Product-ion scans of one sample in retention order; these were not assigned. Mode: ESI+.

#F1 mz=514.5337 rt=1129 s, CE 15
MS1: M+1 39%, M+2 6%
mz_array: [91.0549, 153.0953, 226.2515, 240.2681, 240.2726, 240.7256, 241.2788, 422.4717, 423.4725, 480.4074, 514.5338]
intensity_array: [27, 20, 26, 188, 65, 25, 41, 501, 179, 128, 1000]

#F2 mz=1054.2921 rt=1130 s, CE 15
mz_array: [73.0465, 147.0660, 207.0319, 221.0864, 281.0507, 282.0511, 295.1059, 341.0178, 342.0185, 355.0692, 356.0703, 357.0665, 416.0396, 429.0878, 430.0825, 503.1024, 922.5721, 1054.2944]
intensity_array: [78, 132, 290, 646, 940, 165, 68, 284, 170, 1000, 314, 118, 81, 364, 108, 129, 94, 297]

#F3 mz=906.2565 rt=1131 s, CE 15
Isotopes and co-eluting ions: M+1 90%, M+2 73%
mz_array: [147.0657, 207.0322, 221.0847, 266.9969, 281.0521, 283.0493, 295.1024, 341.0174, 342.0149, 343.0172, 355.0692, 356.0662, 357.0668, 429.0786, 429.0886, 430.0882, 431.0827, 906.2519]
intensity_array: [119, 383, 447, 177, 656, 108, 103, 829, 148, 197, 1000, 145, 124, 90, 456, 210, 177, 280]

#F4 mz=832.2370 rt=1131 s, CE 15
mz_array: [73.0469, 147.0663, 207.0322, 221.0840, 266.9975, 281.0508, 282.0510, 283.0459, 341.0183, 342.0161, 355.0683, 356.0645, 356.0726, 357.0644, 400.9823, 415.0316, 429.0822, 832.2351]
intensity_array: [74, 201, 248, 323, 246, 700, 72, 79, 226, 90, 1000, 135, 391, 220, 98, 137, 86, 369]

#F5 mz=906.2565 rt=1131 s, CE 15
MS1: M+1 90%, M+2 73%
mz_array: [73.0476, 147.0657, 207.0330, 221.0819, 221.0868, 266.9991, 281.0508, 282.0532, 326.9664, 341.0186, 342.0190, 355.0686, 356.0697, 429.0881, 430.0899, 431.0903, 906.2452, 906.2617]
intensity_array: [142, 167, 360, 282, 178, 209, 526, 159, 133, 962, 184, 1000, 289, 745, 446, 201, 150, 261]

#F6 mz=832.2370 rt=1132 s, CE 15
mz_array: [73.0463, 147.0662, 207.0358, 221.0844, 222.0879, 266.9988, 281.0504, 282.0452, 282.0545, 326.9651, 341.0187, 355.0694, 356.0686, 357.0591, 357.0686, 415.0379, 503.1014, 832.2378]
intensity_array: [88, 104, 89, 538, 161, 252, 592, 90, 112, 119, 218, 1000, 311, 79, 140, 134, 91, 316]

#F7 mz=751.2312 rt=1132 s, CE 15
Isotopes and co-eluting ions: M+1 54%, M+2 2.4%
mz_array: [93.9767, 174.1777, 266.9616, 324.7214, 405.3123, 436.7564, 454.9147, 569.2963, 573.3821, 594.2314, 618.1976, 646.3942, 647.3835, 672.9569, 704.7795, 733.6694, 747.9807, 751.2394]
intensity_array: [286, 363, 357, 256, 262, 315, 571, 280, 399, 363, 315, 322, 494, 292, 399, 1000, 262, 318]

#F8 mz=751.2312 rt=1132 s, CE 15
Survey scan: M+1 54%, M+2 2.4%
mz_array: [69.0071, 171.1729, 215.8686, 246.1398, 299.3211, 422.3540, 453.8016, 478.6914, 495.3941, 549.2275, 552.5370, 577.6655, 596.6618, 601.5612, 647.2668, 690.9480, 708.0629, 724.6511]
intensity_array: [691, 754, 907, 661, 508, 815, 523, 1000, 615, 492, 754, 585, 508, 492, 477, 508, 631, 492]

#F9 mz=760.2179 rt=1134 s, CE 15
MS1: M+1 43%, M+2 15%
mz_array: [73.0472, 147.0658, 208.0354, 221.0839, 281.0504, 282.0523, 283.0452, 283.0518, 342.0169, 343.0106, 343.0175, 355.0662, 415.0346, 417.0359, 431.0881, 505.1107, 760.2137, 760.2258]
intensity_array: [185, 272, 142, 387, 1000, 347, 255, 303, 255, 142, 240, 146, 213, 223, 139, 206, 244, 200]

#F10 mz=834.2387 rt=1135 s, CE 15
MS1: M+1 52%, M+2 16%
mz_array: [147.0657, 207.0323, 221.0817, 222.0865, 266.9963, 267.0049, 281.0517, 282.0509, 283.0466, 326.9654, 327.9637, 341.0148, 355.0690, 356.0689, 357.0656, 358.0612, 415.0374, 834.2356]
intensity_array: [338, 256, 358, 225, 209, 129, 838, 582, 181, 156, 146, 241, 1000, 736, 682, 152, 182, 864]

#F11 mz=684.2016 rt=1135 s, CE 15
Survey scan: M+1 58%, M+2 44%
mz_array: [73.0472, 147.0650, 207.0311, 221.0835, 266.9978, 281.0504, 341.0172, 342.0197, 343.0140, 344.0173, 355.0703, 356.0692, 357.0677, 400.9858, 429.0884, 430.0879, 431.0850, 684.2031]
intensity_array: [103, 174, 277, 353, 228, 211, 1000, 201, 133, 78, 273, 102, 74, 87, 577, 197, 111, 168]

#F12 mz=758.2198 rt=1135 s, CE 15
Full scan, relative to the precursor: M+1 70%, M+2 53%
mz_array: [147.0657, 207.0302, 221.0845, 222.0864, 281.0516, 282.0535, 283.0464, 326.9684, 341.0165, 342.0201, 355.0702, 356.0699, 415.0374, 429.0881, 430.0892, 503.1045, 504.1085, 758.2181]
intensity_array: [292, 93, 292, 77, 1000, 293, 153, 101, 420, 72, 141, 72, 204, 223, 73, 129, 126, 337]

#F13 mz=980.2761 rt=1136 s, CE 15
mz_array: [147.0661, 207.0321, 221.0842, 222.0841, 281.0511, 282.0507, 326.9619, 341.0168, 343.0151, 355.0684, 356.0682, 357.0669, 429.0878, 429.0945, 503.1042, 504.1076, 635.4061, 980.2729]
intensity_array: [232, 284, 409, 121, 1000, 311, 109, 619, 162, 629, 226, 192, 463, 211, 348, 161, 103, 574]

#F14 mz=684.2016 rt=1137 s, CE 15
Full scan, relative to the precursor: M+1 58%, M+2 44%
mz_array: [73.0470, 147.0651, 207.0324, 221.0839, 222.0837, 266.9978, 281.0516, 341.0176, 342.0186, 343.0175, 355.0704, 356.0742, 357.0707, 400.9833, 429.0887, 430.0851, 431.0842, 684.2033]
intensity_array: [93, 175, 361, 307, 84, 250, 170, 1000, 194, 147, 314, 77, 77, 80, 537, 144, 75, 190]

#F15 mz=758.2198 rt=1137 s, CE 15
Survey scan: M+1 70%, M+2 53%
mz_array: [73.0470, 147.0652, 207.0327, 221.0843, 281.0517, 282.0509, 283.0480, 326.9642, 341.0185, 342.0191, 355.0703, 356.0697, 415.0375, 417.0357, 429.0863, 503.1078, 504.1031, 758.2216]
intensity_array: [81, 171, 191, 303, 1000, 218, 144, 92, 411, 146, 151, 77, 162, 76, 191, 166, 72, 353]

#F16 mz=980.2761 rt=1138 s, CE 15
mz_array: [147.0661, 221.0857, 266.9993, 281.0500, 282.0494, 341.0172, 342.0153, 343.0179, 355.0695, 356.0680, 415.0404, 429.0817, 429.0899, 430.0890, 431.0862, 503.0977, 504.1050, 980.2751]
intensity_array: [280, 548, 295, 1000, 181, 646, 161, 132, 464, 181, 166, 218, 293, 119, 126, 144, 117, 399]

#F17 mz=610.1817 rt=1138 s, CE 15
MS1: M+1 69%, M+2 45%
mz_array: [147.0665, 207.0393, 221.0849, 223.0795, 266.9984, 267.9988, 268.9946, 281.0506, 326.9606, 355.0696, 356.0699, 357.0646, 384.9521, 400.9832, 402.9886, 417.0414, 473.2189, 610.1828]
intensity_array: [401, 111, 524, 110, 726, 224, 62, 295, 91, 1000, 430, 254, 57, 216, 140, 79, 63, 164]

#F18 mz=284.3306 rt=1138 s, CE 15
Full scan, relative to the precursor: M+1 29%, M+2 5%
mz_array: [65.9428, 74.0357, 78.9846, 80.8907, 105.0772, 117.1183, 153.0926, 178.8315, 192.9862, 194.1210, 195.0915, 207.1195, 208.0918, 236.9547, 250.9732, 252.9447, 268.3034, 284.3298]
intensity_array: [96, 41, 74, 30, 46, 55, 39, 71, 68, 32, 32, 106, 65, 61, 66, 32, 126, 1000]

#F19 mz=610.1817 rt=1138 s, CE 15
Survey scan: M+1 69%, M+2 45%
mz_array: [73.0465, 147.0661, 207.0337, 221.0832, 265.0213, 266.9971, 267.0048, 267.9989, 268.9930, 281.0511, 282.0516, 283.0533, 355.0698, 356.0704, 400.9830, 401.9822, 415.0361, 610.1826]
intensity_array: [89, 205, 87, 283, 87, 278, 172, 134, 109, 632, 109, 90, 1000, 320, 160, 110, 143, 91]

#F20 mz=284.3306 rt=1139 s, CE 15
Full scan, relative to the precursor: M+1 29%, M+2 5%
mz_array: [123.0780, 151.0224, 179.9716, 198.2248, 199.1342, 201.0798, 206.1172, 207.0481, 236.8375, 238.9549, 251.9745, 252.9684, 266.9934, 267.0029, 268.9937, 270.1472, 282.0735, 284.3291]
intensity_array: [26, 39, 39, 32, 68, 89, 26, 32, 78, 97, 29, 26, 86, 26, 38, 31, 32, 1000]

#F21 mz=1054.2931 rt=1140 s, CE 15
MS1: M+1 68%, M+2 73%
mz_array: [73.0465, 147.0640, 207.0331, 221.0838, 222.0849, 281.0497, 282.0506, 341.0153, 342.0126, 355.0683, 356.0695, 357.0672, 429.0865, 430.0902, 503.1068, 504.1067, 1054.2836, 1054.3081]
intensity_array: [98, 125, 182, 381, 113, 574, 165, 354, 93, 1000, 225, 120, 151, 108, 140, 102, 148, 292]

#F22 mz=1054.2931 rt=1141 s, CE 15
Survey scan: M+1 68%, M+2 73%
mz_array: [73.0466, 207.0329, 221.0824, 221.0871, 222.0808, 223.0795, 266.9995, 281.0513, 283.0457, 341.0191, 342.0185, 355.0704, 356.0688, 357.0752, 415.0349, 429.0851, 430.0896, 1054.2904]
intensity_array: [67, 210, 258, 264, 96, 70, 108, 689, 117, 141, 104, 1000, 200, 187, 108, 143, 82, 211]

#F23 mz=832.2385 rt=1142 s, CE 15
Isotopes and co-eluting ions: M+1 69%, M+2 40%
mz_array: [207.0323, 221.0851, 222.0856, 266.9986, 268.9935, 281.0499, 282.0486, 283.0459, 326.9652, 341.0188, 355.0685, 356.0660, 356.0757, 357.0674, 400.9807, 415.0384, 429.0817, 832.2382]
intensity_array: [196, 412, 149, 257, 88, 914, 128, 96, 103, 385, 1000, 273, 168, 108, 145, 121, 121, 374]

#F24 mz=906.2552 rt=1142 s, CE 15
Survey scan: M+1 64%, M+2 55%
mz_array: [207.0314, 221.0821, 221.0868, 222.0869, 266.9973, 281.0515, 282.0505, 341.0171, 342.0115, 342.0201, 343.0149, 355.0708, 356.0685, 356.0753, 429.0869, 430.0898, 431.0897, 906.2518]
intensity_array: [357, 205, 384, 266, 434, 837, 216, 826, 132, 242, 220, 940, 212, 266, 1000, 428, 145, 364]

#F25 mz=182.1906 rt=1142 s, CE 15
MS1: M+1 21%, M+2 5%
mz_array: [74.3728, 81.0715, 100.1123, 182.1917]
intensity_array: [537, 514, 1000, 541]

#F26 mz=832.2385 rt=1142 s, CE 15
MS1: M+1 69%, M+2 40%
mz_array: [73.0472, 147.0645, 207.0322, 221.0811, 221.0875, 222.0863, 266.9933, 267.0005, 281.0510, 282.0517, 341.0162, 342.0175, 355.0690, 356.0721, 357.0679, 415.0365, 832.2335, 832.2502]
intensity_array: [150, 101, 181, 210, 227, 89, 87, 246, 524, 143, 293, 116, 1000, 235, 160, 125, 154, 92]

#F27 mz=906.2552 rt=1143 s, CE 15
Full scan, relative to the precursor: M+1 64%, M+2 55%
mz_array: [147.0669, 207.0313, 221.0836, 266.9979, 281.0504, 283.0518, 341.0106, 341.0198, 342.0180, 343.0168, 355.0681, 356.0695, 357.0676, 415.0373, 429.0872, 430.0884, 431.0833, 906.2560]
intensity_array: [144, 280, 868, 326, 767, 164, 260, 724, 358, 172, 1000, 456, 331, 236, 624, 240, 267, 634]

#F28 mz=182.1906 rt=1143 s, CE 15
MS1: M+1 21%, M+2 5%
mz_array: [53.0259, 106.0653, 115.1450, 152.0693, 154.0856, 155.0866, 182.1912]
intensity_array: [138, 120, 101, 1000, 194, 134, 67]

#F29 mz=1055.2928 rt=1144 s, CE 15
mz_array: [207.0292, 221.0827, 222.0873, 281.0505, 282.0500, 283.0481, 341.0182, 342.0162, 343.0152, 355.0684, 356.0681, 356.0784, 415.0327, 429.0924, 430.0894, 503.1119, 504.1064, 1055.3016]
intensity_array: [135, 429, 143, 1000, 238, 160, 277, 139, 202, 757, 368, 143, 124, 213, 166, 154, 143, 243]

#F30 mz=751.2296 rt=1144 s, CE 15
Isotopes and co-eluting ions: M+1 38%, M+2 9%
mz_array: [109.0984, 109.1030, 227.2027, 510.4017, 536.2083, 543.9899, 581.4304, 599.4554, 630.8108, 645.1065, 670.5202, 713.9709, 721.8484, 723.5585, 730.7620, 744.0970, 751.2236, 751.2391]
intensity_array: [538, 383, 889, 431, 514, 403, 486, 847, 403, 708, 556, 417, 597, 486, 1000, 542, 415, 516]

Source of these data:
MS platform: Waters SYNAPT G2-S
